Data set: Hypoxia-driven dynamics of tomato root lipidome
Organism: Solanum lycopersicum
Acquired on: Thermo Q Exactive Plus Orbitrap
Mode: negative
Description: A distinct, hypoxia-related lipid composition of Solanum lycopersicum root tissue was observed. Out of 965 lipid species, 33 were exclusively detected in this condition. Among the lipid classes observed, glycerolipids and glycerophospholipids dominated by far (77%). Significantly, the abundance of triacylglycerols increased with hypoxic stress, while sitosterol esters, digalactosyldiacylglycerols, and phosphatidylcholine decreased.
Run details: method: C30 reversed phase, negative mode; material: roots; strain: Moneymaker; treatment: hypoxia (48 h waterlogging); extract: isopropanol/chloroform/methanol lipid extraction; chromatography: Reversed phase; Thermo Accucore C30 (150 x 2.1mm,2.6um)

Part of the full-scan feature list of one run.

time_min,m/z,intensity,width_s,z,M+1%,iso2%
32.32,207.8362,1.9e5,449,-,-,-
32.32,208.1419,6.4e4,73,-,-,-
32.32,147.0652,5.5e4,380,-,-,-
32.34,158.8920,8.6e4,11,-,-,-
32.34,309.2073,8.3e4,151,-,-,-
32.34,112.9720,6.1e4,28,-,-,-
32.37,113.0230,3.6e5,68,-,-,-
32.37,112.9805,3.2e5,49,-,-,-
32.45,112.9976,9.1e4,34,-,-,-
32.45,112.9918,5.6e4,89,-,-,-
32.48,207.1385,3.5e5,651,-,-,-
32.48,353.2124,2.8e5,646,-,-,-
32.48,483.1955,7.4e4,76,-,-,-
32.51,227.9815,1.7e5,595,-,-,-
32.51,215.0920,5.7e4,8,-,-,-
32.59,112.9453,2.7e5,11,-,-,-
32.61,112.9803,3.2e5,44,-,-,-
32.64,112.9890,2.6e5,7,-,-,-
32.64,112.9906,1.0e5,63,-,-,-
32.69,145.0495,4.5e5,109,-,-,-
32.69,233.1028,6.8e4,467,-,-,-
32.69,177.0396,6.3e4,117,-,-,-
32.72,194.0816,3.8e5,680,-,-,-
32.72,112.9978,6.8e4,6,-,-,-
32.75,100.9322,5.1e5,16,-,-,-
32.80,527.4666,5.8e4,224,-,-,-
32.83,323.0474,6.0e4,388,-,-,-
32.91,247.1186,7.0e4,315,-,-,-
32.94,158.8920,1.0e5,10,-,-,-
32.99,113.0229,3.7e5,15,-,-,-
33.02,112.9803,3.1e5,26,-,-,-
33.02,112.9977,9.6e4,19,-,-,-
33.05,100.9322,4.7e5,28,-,-,-
33.13,112.9806,2.9e5,26,-,-,-
33.13,294.1794,8.6e4,587,-,-,-
33.13,158.8920,7.8e4,6,-,-,-
33.18,211.8458,5.2e4,13,-,-,-
33.21,658.3360,5.3e4,245,-,-,-
33.29,242.0822,8.7e4,485,-,-,-
33.32,113.0229,3.3e5,11,-,-,-
